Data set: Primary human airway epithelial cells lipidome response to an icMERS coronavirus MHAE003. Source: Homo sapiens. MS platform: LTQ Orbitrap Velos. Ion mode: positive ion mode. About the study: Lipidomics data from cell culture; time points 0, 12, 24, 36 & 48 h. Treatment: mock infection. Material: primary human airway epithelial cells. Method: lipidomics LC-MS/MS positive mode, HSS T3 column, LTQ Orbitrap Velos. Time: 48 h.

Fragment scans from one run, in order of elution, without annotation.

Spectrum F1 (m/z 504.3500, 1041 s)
103.066 3
165.135 3
209.149 6
210.167 6
235.197 6
236.186 5
277.313 2
278.347 3
279.294 3
280.229 2
322.372 4
373.321 42
374.326 100
375.302 42
485.844 4
486.471 31
487.437 17

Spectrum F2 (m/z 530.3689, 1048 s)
133.115 8
165.122 5
177.148 5
209.170 14
235.200 8
253.301 5
291.360 7
316.368 5
321.348 5
336.407 21
359.308 13
373.347 100
374.189 8
389.464 7
403.387 14
404.362 28
463.733 7
467.505 12
470.458 7
471.536 9
472.474 7
484.786 6
485.543 92
486.588 9
511.602 6
512.540 38
513.430 10
521.981 10

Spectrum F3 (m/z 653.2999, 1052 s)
369.370 4
377.298 2
433.232 4
540.647 4
541.400 15
555.541 3
579.535 11
581.449 6
590.481 3
593.550 2
594.525 2
595.581 4
597.384 100
606.620 2
607.582 2
617.731 3
621.615 3
625.520 3
634.780 7
635.518 41
636.581 6
644.681 7

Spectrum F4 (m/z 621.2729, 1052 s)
173.132 2
184.073 4
265.007 2
283.019 6
337.024 5
339.289 4
377.055 15
393.086 7
441.237 5
453.086 4
459.249 2
509.149 37
565.211 100
621.272 20

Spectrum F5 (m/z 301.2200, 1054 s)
135.137 22
149.144 72
153.181 19
161.209 28
189.222 43
201.258 86
203.215 40
209.233 15
215.218 27
217.239 100
223.283 20
229.272 24
231.288 67
246.284 21
255.293 47
264.190 94
264.881 17
284.329 74
292.274 20

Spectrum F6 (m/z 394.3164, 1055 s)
155.111 7
291.346 13
310.336 6
338.406 3
348.307 3
349.375 10
359.309 4
376.461 39
377.393 100
378.153 2

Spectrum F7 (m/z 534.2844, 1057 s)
105.070 100
111.044 3
119.049 16
121.065 5
129.055 3
195.003 8
249.112 26
339.290 2
369.169 2

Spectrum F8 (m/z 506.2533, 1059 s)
155.077 5
225.275 4
370.687 3
375.149 4
376.393 8
384.682 6
388.386 8
393.466 8
404.475 3
405.807 5
419.386 61
420.236 3
430.524 3
432.335 4
443.462 11
446.477 10
447.536 8
450.462 6
460.502 4
461.503 15
462.447 3
471.577 4
474.486 6
478.574 3
487.579 10
488.493 49
489.427 100
497.652 7

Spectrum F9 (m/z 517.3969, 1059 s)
362.267 3
363.274 9
364.282 3
388.282 7
390.298 3
431.337 100
444.344 3
461.185 2
461.335 9
487.399 11
517.397 85

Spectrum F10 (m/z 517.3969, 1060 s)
362.386 6
363.350 5
364.384 23
388.471 2
390.412 6
431.480 100
432.369 4
444.510 3
461.431 26
487.547 47
499.506 8
500.582 3

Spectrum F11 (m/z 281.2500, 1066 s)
121.034 4
137.169 15
139.163 9
149.190 8
153.186 9
155.136 9
161.166 5
180.206 9
182.167 8
197.120 9
246.254 5
264.110 100

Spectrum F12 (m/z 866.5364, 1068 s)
208.155 3
216.117 9
284.266 4
298.276 25
451.423 96
452.333 5
499.397 22
525.452 2
569.479 3
581.552 20
582.497 4
652.572 80
653.463 4
659.857 7
681.700 5
699.654 4
734.678 100
754.741 2
768.919 3
779.745 12
781.859 2
783.941 2
784.756 9
808.674 5
822.115 3
834.451 2
848.725 8
849.749 4

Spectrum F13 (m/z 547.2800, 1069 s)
282.287 3
349.373 24
394.459 3
417.375 3
434.501 2
435.446 39
459.453 2
460.518 5
461.549 100
474.552 4
491.558 2
517.709 4
528.539 3
529.533 44
530.500 26

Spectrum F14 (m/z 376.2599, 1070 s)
134.936 3
210.167 2
234.274 3
250.177 3
274.328 3
290.311 3
301.696 4
303.286 7
304.341 2
316.332 7
319.397 5
331.361 7
334.355 4
341.411 5
344.379 6
358.434 100
359.393 17
360.227 2

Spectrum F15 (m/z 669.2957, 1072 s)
227.282 5
369.406 3
371.399 4
377.430 3
489.367 3
501.350 5
539.336 9
557.489 8
565.376 44
568.796 4
571.679 5
581.402 6
595.491 15
609.591 4
611.656 6
613.422 100
614.053 6
621.490 86
622.538 3
623.608 3
624.489 25
635.555 3
650.780 9
651.601 31
652.628 20
653.751 3
660.460 8
661.210 6

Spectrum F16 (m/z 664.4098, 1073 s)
157.051 40
229.195 5
231.178 2
271.143 32
459.314 3
501.483 3
551.549 9
552.508 11
556.659 3
573.430 4
607.610 11
608.563 40
609.323 3
613.513 2
614.697 13
615.531 100
616.492 2
646.623 8
647.586 4

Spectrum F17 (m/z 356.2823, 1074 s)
227.270 4
237.276 3
242.286 3
268.310 100
269.119 5
281.352 3
283.334 5
297.285 4
298.302 13
300.315 5
310.348 3
311.364 5
313.383 6
314.366 2
321.368 3
338.370 31
339.343 17
341.396 7

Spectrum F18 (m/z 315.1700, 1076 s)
117.135 100
121.141 3
193.184 20
194.043 2
219.221 12
237.271 8
297.326 37

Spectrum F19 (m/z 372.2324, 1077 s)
98.001 8
117.139 18
138.992 3
147.191 3
163.983 3
173.218 3
191.157 3
193.243 3
206.000 4
214.077 3
217.195 18
260.313 5
283.310 10
287.287 5
309.363 19
312.381 7
327.381 100
328.404 5
329.381 4
330.240 12
337.420 35
340.218 5
344.348 8
353.683 20
355.395 81
356.194 8

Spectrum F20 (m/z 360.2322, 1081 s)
123.094 8
139.019 6
155.127 6
199.179 6
203.133 5
218.265 7
221.239 8
233.153 5
242.277 9
247.236 35
255.242 12
256.272 17
258.282 12
259.226 5
275.323 7
282.294 6
297.295 13
299.337 11
302.334 19
304.346 30
315.360 85
317.335 8
324.332 9
325.301 17
328.355 7
341.353 16
342.382 100
343.398 52

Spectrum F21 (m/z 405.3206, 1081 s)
123.156 3
251.308 100
251.924 10
263.271 3
277.328 4
279.270 9
283.274 5
289.327 6
303.288 18
304.300 8
307.372 3
317.376 3
331.386 22
332.364 5
345.368 6
348.428 4
349.388 9
359.280 9
360.304 6
361.294 3
363.357 7
369.395 8
373.430 3
375.384 6
387.468 66
388.444 15
389.380 11
390.461 25

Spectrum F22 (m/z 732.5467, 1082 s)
97.101 4
99.117 3
111.117 3
113.133 2
117.091 15
131.070 6
133.086 100
135.102 2
169.196 2
175.097 3
177.112 27
184.073 60
221.138 3
257.247 3

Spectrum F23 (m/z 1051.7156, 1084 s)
385.416 11
467.515 36
585.598 5
668.682 37
750.768 100
751.475 6
868.816 22
911.897 2
951.902 32

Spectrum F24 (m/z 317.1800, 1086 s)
117.122 100
118.100 94
119.088 19
122.142 3
193.235 9
194.160 15
195.204 17
196.232 9
233.280 3
243.276 3
247.224 3
298.299 7
299.294 22

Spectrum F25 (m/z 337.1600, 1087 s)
123.153 5
135.093 4
151.158 4
165.173 3
177.138 3
179.214 5
191.240 4
193.159 4
207.195 4
211.220 3
215.177 8
219.257 3
225.154 3
233.207 2
259.318 4
267.336 4
279.299 10
281.273 16
291.277 12
292.249 4
293.209 3
295.341 4
301.294 13
305.337 3
308.280 3
309.333 2
319.359 100
320.245 6

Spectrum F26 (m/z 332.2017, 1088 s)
149.121 13
166.206 7
177.141 6
193.217 12
194.221 6
204.239 10
209.169 53
210.216 58
213.225 8
234.204 9
244.259 26
247.269 8
254.032 7
258.319 12
261.325 14
269.299 9
274.250 21
276.246 52
277.109 10
286.358 23
287.357 23
289.681 12
296.209 80
297.190 18
304.359 24
310.112 9
315.315 100
323.150 10

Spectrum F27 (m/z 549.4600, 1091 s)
281.319 11
282.292 5
393.454 18
394.474 24
395.440 4
436.496 74
437.468 38
489.400 3
491.590 3
531.545 10
532.554 5
540.657 100
541.574 3

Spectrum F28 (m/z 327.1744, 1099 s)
105.082 53
121.113 3
131.077 3
133.120 3
149.154 12
167.164 3
181.203 4
183.125 3
184.195 3
205.146 30
205.776 3
207.203 77
208.012 5
223.190 24
231.206 9
233.287 2
251.231 8
283.308 5
309.381 100

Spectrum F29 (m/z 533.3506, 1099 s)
95.086 3
105.034 4
115.037 2
123.117 3
133.085 3
136.177 3
140.144 5
176.992 42
184.073 5
184.133 7
186.025 2
188.237 2
195.003 100
195.037 5
205.100 3
260.938 2
269.039 10
339.289 60
357.403 2
378.001 2
379.280 6
382.909 2
403.183 4
432.867 2
441.236 22
459.247 11
515.272 10
515.773 2

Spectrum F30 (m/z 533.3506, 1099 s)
177.012 5
195.054 34
269.168 4
313.266 4
339.326 8
379.456 13
395.360 4
403.245 4
413.322 11
420.484 4
421.391 5
437.003 8
441.412 37
457.451 4
459.420 4
472.476 8
473.392 6
475.416 9
477.463 5
487.451 8
488.485 11
497.534 9
500.676 4
501.465 5
514.523 12
515.459 100
516.456 14
524.952 6
